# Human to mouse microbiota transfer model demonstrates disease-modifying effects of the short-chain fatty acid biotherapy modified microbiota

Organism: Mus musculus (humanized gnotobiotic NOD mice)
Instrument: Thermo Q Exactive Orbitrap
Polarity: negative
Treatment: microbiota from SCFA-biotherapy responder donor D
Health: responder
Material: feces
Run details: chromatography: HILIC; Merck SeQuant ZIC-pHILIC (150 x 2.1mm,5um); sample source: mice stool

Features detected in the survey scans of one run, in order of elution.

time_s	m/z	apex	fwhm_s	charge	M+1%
828	271.0813	4.2e5	48	-	-
828	224.0561	3.4e6	48	-	-
828	205.0350	1.7e6	15	-	-
828	94.0294	6.9e5	42	-	-
828	206.0664	5.5e5	15	-	-
828	211.0010	4.4e5	14	-	-
828	267.0292	4.2e5	40	-	-
829	258.0730	9.8e5	20	-	-
829	197.0122	4.2e5	16	-	-
829	456.1730	3.9e5	26	-	-
829	343.0604	3.6e5	21	-	-
829	373.1353	3.3e5	27	-	-
830	239.1145	1.8e6	15	-	-
830	487.1828	3.8e5	15	-	-
830	459.1723	3.3e5	27	-	-
831	275.0884	1.0e6	47	-	-
831	231.0161	1.0e6	20	-	-
832	232.0080	4.7e5	20	-	-
832	274.0804	3.3e5	16	-	-
833	258.0612	2.3e6	34	-	-
833	203.1034	1.2e6	18	-	-
833	296.0764	1.0e6	23	-	-
833	371.1207	6.0e5	21	-	-
833	152.0639	3.8e5	16	-	-
834	360.1228	6.4e5	15	-	-
834	152.0351	5.6e5	24	-	-
835	270.1092	1.9e6	16	1	14
835	316.1149	7.9e5	48	-	-
835	327.1158	7.6e5	15	-	-
836	350.1577	6.2e5	15	-	-
836	310.0925	5.8e5	26	-	-
837	280.1040	1.0e6	27	-	-
837	255.0511	9.7e5	29	-	-
837	225.0403	3.9e5	19	-	-
837	88.0401	3.7e5	15	-	-
837	284.0384	3.4e5	22	-	-
838	307.0331	3.4e5	15	-	-
838	695.2610	6.6e5	20	1	36
838	155.0652	5.0e5	15	-	-
838	415.1799	4.7e5	23	-	-
838	263.0881	3.3e5	20	-	-
839	181.0714	1.9e6	19	-	-
839	224.0673	1.2e6	17	-	-
841	181.0285	8.5e5	26	-	-
841	405.1504	4.8e5	31	-	-
841	341.1342	3.2e5	26	-	-
843	176.0561	1.5e6	22	1	9
844	414.1985	8.2e5	15	-	-
844	333.0276	7.2e5	18	-	-
844	371.1569	6.7e5	21	-	-
844	388.1840	3.9e5	15	-	-
845	273.0734	4.9e5	25	-	-
845	210.0770	3.5e5	27	-	-
846	222.0981	5.9e5	24	-	-
847	203.0671	2.4e6	17	-	-
847	385.0923	2.3e6	21	1	23
847	202.0353	6.6e5	34	-	-
847	247.1295	6.5e5	15	-	-
847	209.0662	5.1e5	36	-	-
848	305.0866	2.0e6	37	1	12
848	248.0770	1.0e6	62	-	-
848	90.9711	9.3e5	79	-	-
848	146.0608	8.3e5	17	-	-
848	268.1033	6.1e5	16	-	-
848	289.0806	3.6e5	12	-	-
848	217.1189	7.4e5	16	-	-
848	472.1583	6.4e5	16	-	-
849	185.0564	3.9e5	23	-	-
850	267.0982	3.0e6	14	-	-
850	223.1085	2.0e6	14	1	12
850	190.0507	1.2e6	21	-	-
850	335.1456	9.3e5	16	-	-
850	261.1089	8.4e5	26	-	-
850	295.1294	6.6e5	15	-	-
851	233.0663	5.9e5	54	-	-
851	294.0831	5.8e5	31	-	-
852	251.1397	3.3e5	16	-	-
853	336.0718	4.3e5	40	-	-
853	800.2490	3.7e5	23	-	-
854	311.1224	6.1e5	14	-	-
854	187.0721	4.0e5	28	-	-
854	524.1727	3.6e5	26	-	-
855	207.9917	2.0e6	18	1	7
855	231.0981	1.7e6	46	-	-
855	288.1201	1.6e6	17	1	12
855	487.3046	1.5e6	29	-	-
855	281.1252	1.2e6	16	1	13
855	329.0298	1.1e6	15	-	-
855	314.0857	1.0e6	21	1	27
855	203.0559	7.5e5	47	-	-
855	164.0113	7.1e5	14	-	-
855	174.0768	6.2e5	39	-	-
855	157.0139	5.5e5	36	-	-
855	360.1411	4.9e5	21	-	-
855	215.0669	3.9e5	26	-	-
856	259.0567	5.7e5	14	-	-
856	245.0425	5.4e5	16	-	-
856	489.3018	5.1e5	22	1	25
856	345.1054	4.8e5	12	-	-
856	275.0537	3.7e5	22	-	-
857	274.1277	5.7e5	19	-	-
858	319.1142	7.6e5	24	-	-
858	392.1933	6.9e5	16	-	-
858	267.1344	3.5e5	19	-	-
859	269.1138	1.9e6	16	-	-
859	866.2686	3.9e5	16	-	-
859	289.0509	3.5e5	20	-	-
859	509.0924	7.6e5	22	-	-
860	96.9695	2.4e6	18	-	-
860	344.0050	7.0e5	15	-	-
860	293.0992	4.9e5	20	-	-
860	361.1723	3.4e5	22	-	-
860	387.1509	3.3e5	11	-	-
861	250.0928	8.6e5	18	-	-
861	175.0608	5.4e5	61	-	-
861	490.1684	5.0e5	17	-	-
861	932.7893	3.4e5	23	-	-
861	244.0935	3.3e5	18	-	-
862	329.1025	2.9e6	25	1	20
862	218.0666	2.6e6	43	1	9
862	98.9666	1.0e6	16	-	-
862	488.3076	4.6e5	22	-	-
862	253.0928	4.6e5	17	-	-
862	382.1969	4.0e5	24	-	-
862	428.1670	3.6e5	26	-	-
863	206.0567	1.4e6	27	-	-
863	250.0387	7.4e5	20	-	-
863	164.0476	6.5e5	23	-	-
863	301.0674	4.9e5	19	-	-
863	131.0459	4.4e5	20	-	-
863	328.0894	4.2e5	17	-	-
863	340.1248	4.0e5	13	-	-
864	320.0439	5.9e5	29	1	27
864	285.1112	4.2e5	21	-	-
864	331.0781	3.8e5	27	-	-
865	89.0241	2.3e6	6	-	-
865	289.0690	6.2e5	15	-	-
865	182.0568	5.3e5	14	-	-
865	237.1240	4.9e5	14	-	-
865	277.1400	4.8e5	15	-	-
865	254.0780	4.6e5	17	-	-
865	138.0670	3.5e5	10	-	-
866	94.9804	2.5e6	49	-	-
866	256.0935	6.8e5	24	-	-
866	285.0848	5.8e5	16	-	-
866	162.0769	4.9e5	15	-	-
866	449.1287	4.6e5	12	-	-
867	230.0665	2.3e6	57	-	-
867	222.0437	2.2e6	40	-	-
867	144.0663	1.7e6	29	-	-
867	389.0726	1.2e6	22	-	-
867	173.0452	7.6e5	19	-	-
867	332.1455	7.5e5	17	-	-
867	239.0769	6.6e5	32	-	-
867	323.0557	3.4e5	17	-	-
868	196.0281	2.4e6	25	-	-
868	485.1499	5.0e5	54	-	-
868	201.0877	3.3e5	28	-	-
868	157.0615	3.2e5	17	-	-
869	187.0244	9.4e5	20	-	-
869	170.0456	7.0e5	21	-	-
869	176.0438	6.6e5	16	-	-
869	470.1431	6.1e5	17	-	-
869	171.0296	5.5e5	26	-	-
869	275.0761	4.5e5	22	-	-
869	401.1282	4.1e5	17	-	-
870	237.0612	9.2e5	58	-	-
870	249.0968	6.7e5	33	-	-
870	145.0503	5.6e5	62	-	-
870	334.1254	5.1e5	16	-	-
870	932.2886	4.8e5	22	-	-
870	188.0279	3.9e5	7	-	-
870	444.1353	3.3e5	20	-	-
871	243.0615	1.1e6	29	-	-
871	261.0721	6.1e5	25	-	-
871	87.0082	5.5e5	7	-	-
871	298.1146	5.2e5	13	-	-
871	261.0603	4.6e5	67	-	-
871	166.0224	4.6e5	15	-	-
871	381.1017	3.8e5	16	-	-
871	442.1185	3.6e5	16	-	-
871	315.0703	3.6e5	7	-	-
871	381.0812	3.4e5	25	-	-
872	331.1625	1.3e6	16	-	-
872	404.1782	7.2e5	16	1	34
872	430.1565	4.0e5	24	-	-
872	452.1395	3.7e5	64	-	-
873	238.0384	1.6e6	18	-	-
873	141.0165	1.3e6	24	-	-
873	226.0827	6.7e5	13	-	-
873	221.0775	5.2e5	37	-	-
873	123.0611	5.1e5	19	-	-
873	416.1668	3.9e5	28	-	-
873	242.0776	3.7e5	25	-	-
874	205.0713	1.2e6	35	-	-
874	121.0292	1.1e6	21	-	-
874	278.0876	7.4e5	31	-	-
874	153.0164	7.0e5	21	-	-
874	178.0719	3.2e5	40	-	-
875	260.0767	1.2e6	30	-	-
